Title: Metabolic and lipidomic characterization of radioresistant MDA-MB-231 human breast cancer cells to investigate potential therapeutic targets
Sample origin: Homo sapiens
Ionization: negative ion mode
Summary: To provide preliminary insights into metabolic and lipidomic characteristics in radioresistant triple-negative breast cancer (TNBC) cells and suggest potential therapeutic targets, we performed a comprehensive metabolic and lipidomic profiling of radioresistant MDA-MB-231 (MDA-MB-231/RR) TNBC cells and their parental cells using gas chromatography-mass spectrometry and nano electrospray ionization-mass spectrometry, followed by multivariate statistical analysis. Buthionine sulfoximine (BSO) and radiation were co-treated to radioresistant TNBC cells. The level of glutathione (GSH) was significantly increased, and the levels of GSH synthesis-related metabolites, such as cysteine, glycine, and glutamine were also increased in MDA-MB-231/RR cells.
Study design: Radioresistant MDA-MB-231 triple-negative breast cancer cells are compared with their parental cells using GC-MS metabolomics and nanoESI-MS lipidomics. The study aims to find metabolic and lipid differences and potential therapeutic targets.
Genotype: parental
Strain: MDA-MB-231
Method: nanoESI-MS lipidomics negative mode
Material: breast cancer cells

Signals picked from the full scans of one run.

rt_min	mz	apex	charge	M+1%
0.21	773.5	3.1e3	-	-
0.21	596.9	2.9e3	-	-
0.21	620.1	2.3e3	-	-
0.22	539.5	4.6e3	-	-
0.22	809.2	2.8e3	-	-
0.22	750.6	2.8e3	-	-
0.22	775.9	2.3e3	-	-
0.22	634.1	2.1e3	-	-
0.22	589.1	4.2e3	-	-
0.22	732.3	2.2e3	-	-
0.22	813.6	2.1e3	-	-
0.22	789.2	5.4e3	1	74
0.22	609.8	4.8e3	-	-
0.22	633.0	2.9e3	-	-
0.22	1064.3	2.5e3	1	85
0.22	886.3	2.5e3	-	-
0.22	630.0	2.3e3	-	-
0.22	787.6	5.3e3	-	-
0.22	888.6	4.1e3	1	68
0.22	606.5	3.8e3	-	-
0.22	864.4	3.1e3	-	-
0.22	807.5	5.9e3	-	-
0.22	595.3	5.0e3	-	-
0.22	1040.5	3.0e3	1	79
0.22	806.1	2.6e3	-	-
0.22	762.5	2.4e3	-	-
0.22	820.5	2.2e3	-	-
0.23	835.6	5.8e3	1	66
0.23	861.6	4.2e3	-	-
0.23	810.4	3.4e3	-	-
0.23	579.5	3.0e3	-	-
0.23	1066.9	2.8e3	-	-
0.23	636.9	2.6e3	-	-
0.23	1062.6	2.5e3	-	-
0.23	1062.8	2.2e3	-	-
0.23	788.1	6.1e3	-	-
0.23	593.5	3.6e3	-	-
0.23	1068.6	2.6e3	-	-
0.23	1041.5	2.2e3	1	99
0.23	588.2	4.2e3	-	-
0.23	775.7	3.4e3	-	-
0.23	810.1	3.4e3	-	-
0.23	592.9	2.7e3	-	-
0.23	580.9	2.6e3	-	-
0.23	790.8	2.6e3	-	-
0.23	626.2	2.2e3	-	-
0.23	814.3	2.2e3	-	-
0.23	591.1	3.8e3	-	-
0.23	577.8	3.2e3	-	-
0.23	834.1	2.5e3	-	-
0.23	722.5	2.5e3	-	-
0.24	551.2	3.8e3	-	-
0.24	761.4	5.4e3	-	-
0.24	556.8	3.8e3	-	-
0.24	836.9	2.5e3	-	-
0.24	510.4	3.8e3	-	-
0.24	889.7	3.5e3	-	-
0.24	776.6	3.3e3	-	-
0.24	548.8	2.1e3	-	-
0.24	560.7	5.5e3	-	-
0.24	558.2	4.4e3	-	-
0.24	834.5	3.6e3	-	-
0.24	576.1	3.5e3	-	-
0.24	507.0	2.9e3	-	-
0.24	606.2	2.6e3	-	-
0.25	606.9	4.8e3	-	-
0.25	612.6	4.8e3	-	-
0.25	578.5	4.3e3	-	-
0.25	836.6	3.5e3	-	-
0.25	774.4	3.3e3	-	-
0.25	883.6	3.2e3	-	-
0.25	617.0	3.0e3	-	-
0.25	1040.5	2.9e3	-	-
0.25	1086.6	2.7e3	-	-
0.25	774.6	2.8e3	-	-
0.25	1063.6	2.6e3	-	-
0.25	1065.9	2.3e3	-	-
0.25	550.2	3.5e3	-	-
0.25	580.9	3.1e3	-	-
0.25	591.7	2.5e3	-	-
0.25	804.5	2.2e3	-	-
0.25	594.9	4.7e3	-	-
0.25	818.4	4.0e3	1	66
0.25	540.1	3.3e3	1	35
0.25	809.8	3.2e3	-	-
0.25	576.9	2.9e3	-	-
0.25	600.0	2.8e3	-	-
0.25	831.8	2.7e3	-	-
0.25	778.6	2.3e3	1	50
0.25	787.7	6.1e3	-	-
0.25	615.6	4.1e3	-	-
0.25	1062.2	2.2e3	-	-
0.26	863.7	5.5e3	-	-
0.26	616.0	5.3e3	-	-
0.26	510.7	4.3e3	-	-
0.26	748.7	3.9e3	1	42
0.26	819.4	3.7e3	1	44
0.26	510.2	3.6e3	-	-
0.26	597.1	3.2e3	-	-
0.26	507.1	3.0e3	-	-
0.26	746.5	2.9e3	-	-
0.26	615.1	2.9e3	-	-
0.26	626.2	2.5e3	-	-
0.26	837.5	2.5e3	-	-
0.26	838.6	2.3e3	-	-
0.26	911.6	2.3e3	-	-
0.26	819.8	2.1e3	-	-
0.26	784.6	4.1e3	-	-
0.26	612.5	3.7e3	-	-
0.26	618.1	2.8e3	1	59
0.26	1067.5	2.7e3	-	-
0.26	579.1	2.9e3	-	-
0.26	1064.7	2.8e3	-	-
0.26	721.6	2.3e3	-	-
0.26	745.7	2.1e3	-	-
0.26	748.6	5.1e3	-	-
0.26	835.6	4.9e3	-	-
0.26	606.6	3.5e3	-	-
0.26	579.2	2.9e3	-	-
0.26	641.7	2.3e3	-	-
0.26	777.7	2.1e3	-	-
0.26	535.7	5.5e3	-	-
0.26	805.5	3.4e3	-	-
0.26	512.3	2.6e3	-	-
0.26	1014.6	2.3e3	-	-
0.26	832.9	2.2e3	-	-
0.27	863.6	5.0e3	1	67
0.27	718.5	3.9e3	1	71
0.27	844.5	2.5e3	-	-
0.27	766.6	2.2e3	-	-
0.27	1063.1	2.2e3	-	-
0.27	591.1	3.4e3	-	-
0.27	533.6	2.8e3	-	-
0.27	578.1	4.9e3	-	-
0.27	590.2	4.2e3	-	-
0.27	557.9	3.1e3	-	-
0.27	749.6	2.6e3	-	-
0.27	722.7	2.5e3	-	-
0.27	640.1	2.4e3	-	-
0.27	764.5	2.3e3	-	-
0.27	1038.2	2.3e3	-	-
0.27	604.9	2.2e3	-	-
0.27	558.6	4.7e3	-	-
0.27	808.2	4.5e3	-	-
0.27	1088.7	2.2e3	-	-
0.28	534.3	4.8e3	-	-
0.28	590.1	3.6e3	-	-
0.28	775.6	3.3e3	-	-
0.28	538.6	3.2e3	-	-
0.28	593.3	3.0e3	-	-
0.28	844.5	2.5e3	-	-
0.28	557.2	4.5e3	-	-
0.28	863.3	3.4e3	-	-
0.28	748.3	3.0e3	-	-
0.28	635.0	2.6e3	-	-
0.28	558.2	4.2e3	-	-
0.28	812.6	2.4e3	-	-
0.28	886.6	4.8e3	-	-
0.28	557.0	4.7e3	-	-
0.28	559.7	4.4e3	-	-
0.28	888.6	4.4e3	-	-
0.28	807.3	4.1e3	-	-
0.28	598.0	2.9e3	-	-
0.28	634.3	2.6e3	-	-
0.28	750.5	2.4e3	-	-
0.28	1036.1	2.4e3	-	-
0.29	538.1	5.6e3	-	-
0.29	578.3	4.2e3	-	-
0.29	568.3	4.2e3	-	-
0.29	576.2	3.7e3	-	-
0.29	550.2	3.6e3	-	-
0.29	833.4	3.3e3	-	-
0.29	819.5	2.9e3	1	66
0.29	623.7	2.6e3	-	-
0.29	630.5	2.5e3	-	-
0.29	777.5	2.5e3	-	-
0.29	550.7	2.3e3	-	-
0.29	816.4	2.3e3	1	67
0.29	1012.5	2.2e3	-	-
0.29	886.3	3.4e3	-	-
0.29	632.1	2.8e3	-	-
0.29	834.9	2.2e3	-	-
0.29	784.1	4.7e3	-	-
0.29	534.1	3.4e3	-	-
0.29	832.4	2.8e3	-	-
0.29	550.4	2.7e3	-	-
0.29	749.6	2.7e3	-	-
0.29	593.5	5.2e3	-	-
0.29	596.2	5.2e3	-	-
0.29	616.1	5.2e3	-	-
0.29	580.2	4.0e3	-	-
0.29	775.6	2.9e3	-	-
0.29	598.1	2.9e3	-	-
0.29	510.6	2.8e3	-	-
0.29	812.5	2.8e3	1	77
0.29	523.1	2.2e3	-	-
0.29	611.0	5.9e3	-	-
0.29	608.4	5.4e3	-	-
0.29	583.6	3.5e3	-	-
0.29	640.1	2.8e3	-	-
0.29	628.3	2.2e3	-	-
0.30	805.4	3.5e3	-	-
0.30	569.1	3.0e3	-	-
0.30	549.1	2.6e3	-	-
0.30	1067.7	2.5e3	-	-
0.30	642.1	2.4e3	-	-
0.30	1060.6	2.1e3	-	-
0.30	759.3	4.6e3	-	-
0.30	606.4	3.3e3	-	-
0.30	758.5	3.1e3	-	-
0.30	632.9	3.0e3	-	-
0.30	835.6	5.9e3	1	69
0.30	748.6	4.5e3	-	-
0.30	560.4	4.3e3	-	-
0.30	758.0	3.9e3	-	-
0.30	835.1	2.6e3	-	-
0.30	821.6	2.4e3	-	-
0.30	484.1	2.1e3	-	-
0.30	808.4	4.7e3	-	-
0.30	618.0	2.9e3	-	-
0.30	626.1	2.5e3	-	-
0.31	614.0	3.2e3	-	-
0.31	810.5	3.1e3	-	-
0.31	600.2	2.6e3	-	-
0.31	556.4	2.4e3	-	-
0.31	621.1	2.3e3	-	-
0.31	639.7	2.2e3	-	-
0.31	863.6	5.5e3	-	-
0.31	758.3	4.9e3	-	-
0.31	748.7	4.6e3	-	-
0.31	790.3	3.8e3	-	-
0.31	761.9	3.2e3	1	49
0.31	776.5	3.0e3	-	-
0.31	599.9	2.7e3	1	62
0.31	721.6	2.3e3	-	-
0.31	835.7	4.6e3	-	-
0.31	592.2	4.4e3	-	-
0.31	607.0	4.3e3	-	-
0.31	578.6	4.0e3	-	-
0.31	718.6	3.9e3	1	69
0.31	618.2	3.6e3	-	-
0.31	508.5	3.5e3	-	-
0.31	1065.8	2.5e3	-	-
0.31	580.3	4.5e3	-	-
0.31	834.5	3.2e3	-	-
0.31	616.6	3.0e3	-	-
0.31	509.7	3.0e3	-	-
0.31	838.5	2.7e3	-	-
0.31	1066.8	2.7e3	-	-
0.31	575.8	2.7e3	-	-
0.31	1063.6	2.5e3	-	-
0.31	599.1	2.3e3	-	-
0.31	1061.9	2.2e3	-	-
0.31	818.4	3.9e3	-	-
0.31	861.6	3.8e3	1	66
0.31	617.1	3.0e3	-	-
0.31	883.6	2.7e3	-	-
0.31	812.4	2.3e3	-	-
0.32	759.0	3.9e3	-	-
0.32	834.8	3.3e3	-	-
0.32	833.7	2.8e3	-	-
0.32	806.7	2.4e3	-	-
0.32	811.5	2.1e3	-	-
0.32	1039.1	2.8e3	-	-
0.32	606.0	2.4e3	-	-
0.32	512.0	2.1e3	-	-
0.32	818.6	3.7e3	-	-
0.32	883.7	2.7e3	-	-
0.32	746.6	3.4e3	-	-
0.32	631.1	3.0e3	-	-
0.32	593.1	3.0e3	-	-
0.32	552.3	2.9e3	-	-
0.32	750.7	2.2e3	-	-
0.32	595.6	4.2e3	-	-
0.32	889.6	3.6e3	-	-
0.32	597.1	3.2e3	-	-
0.32	1061.1	2.7e3	-	-
0.33	593.6	5.9e3	-	-
0.33	790.5	3.9e3	1	59
0.33	607.5	3.5e3	-	-
0.33	1040.6	2.7e3	-	-
0.33	773.4	2.6e3	-	-
0.33	622.1	2.3e3	-	-
0.33	567.2	5.0e3	-	-
0.33	613.0	4.1e3	-	-
0.33	810.4	3.7e3	-	-
0.33	749.6	2.8e3	-	-
0.33	576.9	2.3e3	-	-
0.33	624.2	2.2e3	-	-
0.33	630.5	2.2e3	-	-
0.34	557.0	4.1e3	-	-
0.34	832.3	2.5e3	-	-
0.34	631.2	2.4e3	-	-
0.34	1064.6	2.2e3	-	-
0.34	745.6	2.2e3	-	-
0.34	732.3	2.1e3	-	-
0.34	582.3	4.9e3	-	-
0.34	606.4	3.1e3	-	-
0.34	568.3	5.2e3	1	54
0.34	888.7	3.9e3	-	-
0.34	806.6	3.6e3	-	-
0.34	510.6	3.2e3	-	-
0.34	632.3	2.8e3	-	-
0.34	596.2	4.8e3	-	-
0.34	783.8	2.7e3	-	-
0.34	819.5	2.6e3	-	-
0.34	831.4	2.6e3	-	-
0.35	808.0	5.1e3	-	-
0.35	861.6	4.3e3	1	54
0.35	589.9	3.4e3	-	-
0.35	773.8	2.5e3	-	-
0.35	748.8	3.4e3	-	-
0.35	810.2	2.9e3	1	76
0.35	553.1	2.2e3	-	-
0.35	1014.4	2.1e3	-	-
0.35	1062.4	2.1e3	-	-
0.35	592.1	4.1e3	-	-
0.35	590.7	2.8e3	-	-
0.35	776.7	2.6e3	-	-
0.35	560.3	5.0e3	-	-
0.35	774.6	2.7e3	-	-
0.35	634.1	2.4e3	-	-
0.35	549.4	2.3e3	-	-
0.35	807.8	5.7e3	-	-
0.35	776.5	3.0e3	-	-
0.35	811.8	2.3e3	-	-
0.35	1037.8	2.3e3	-	-
0.35	812.5	2.3e3	-	-
0.36	594.8	4.0e3	-	-
0.36	510.7	3.9e3	-	-
0.36	626.2	3.0e3	1	60
0.36	630.8	2.7e3	-	-
0.36	1064.2	2.5e3	-	-
0.36	750.5	2.4e3	-	-
0.36	884.6	2.3e3	-	-
0.36	804.4	2.3e3	-	-
0.36	886.7	5.1e3	-	-
0.36	508.4	3.5e3	-	-
0.36	889.7	3.4e3	-	-
0.36	834.4	3.0e3	-	-
0.36	512.0	2.6e3	-	-
0.36	833.8	2.5e3	-	-
0.36	548.3	2.2e3	-	-
0.36	863.7	6.2e3	-	-
0.36	607.0	4.8e3	-	-
0.36	718.6	4.0e3	-	-
0.36	784.0	3.7e3	-	-
0.36	806.6	3.2e3	-	-
0.36	551.2	3.0e3	-	-
0.36	1066.6	2.9e3	-	-
0.36	758.7	2.9e3	-	-
0.36	783.5	2.7e3	-	-
0.36	722.6	2.7e3	-	-
0.36	598.5	2.3e3	-	-
0.36	582.9	5.8e3	-	-
0.36	746.5	2.8e3	-	-
0.36	805.2	2.5e3	-	-
0.36	634.3	2.2e3	-	-
0.36	579.6	2.2e3	-	-
0.37	511.1	5.6e3	-	-
0.37	761.3	5.4e3	1	59
0.37	1038.4	2.4e3	-	-
0.37	634.1	2.2e3	-	-
0.37	807.4	4.7e3	-	-
0.37	615.4	3.4e3	-	-
0.37	579.1	3.2e3	-	-
0.37	774.5	3.1e3	-	-
0.37	864.6	3.1e3	1	70
0.37	1066.7	2.8e3	-	-
0.37	819.5	2.8e3	-	-
0.37	816.5	2.4e3	-	-
0.37	911.5	2.4e3	-	-
0.37	637.1	2.2e3	-	-
0.37	886.6	5.3e3	-	-
0.37	567.1	5.0e3	-	-
0.37	588.3	4.3e3	-	-
0.37	790.3	4.3e3	-	-
0.37	577.8	3.7e3	-	-
0.37	581.0	2.8e3	-	-
0.37	833.4	2.8e3	-	-
0.37	749.6	2.4e3	-	-
0.37	648.1	2.2e3	-	-
0.38	539.2	6.2e3	-	-
0.38	785.4	5.6e3	-	-
0.38	719.6	3.1e3	-	-
0.38	599.1	2.2e3	-	-
0.38	621.1	2.1e3	-	-
0.38	615.9	5.1e3	-	-
0.38	588.8	4.2e3	-	-
0.38	510.4	3.7e3	-	-
0.38	819.5	3.4e3	-	-
0.38	632.0	2.5e3	-	-
0.38	759.4	4.0e3	-	-
0.38	757.8	3.7e3	-	-
0.38	576.1	3.4e3	-	-
0.38	835.1	2.9e3	-	-
0.38	804.5	2.2e3	-	-
0.38	534.2	4.8e3	-	-
0.38	567.8	3.2e3	-	-
0.38	589.4	2.6e3	-	-
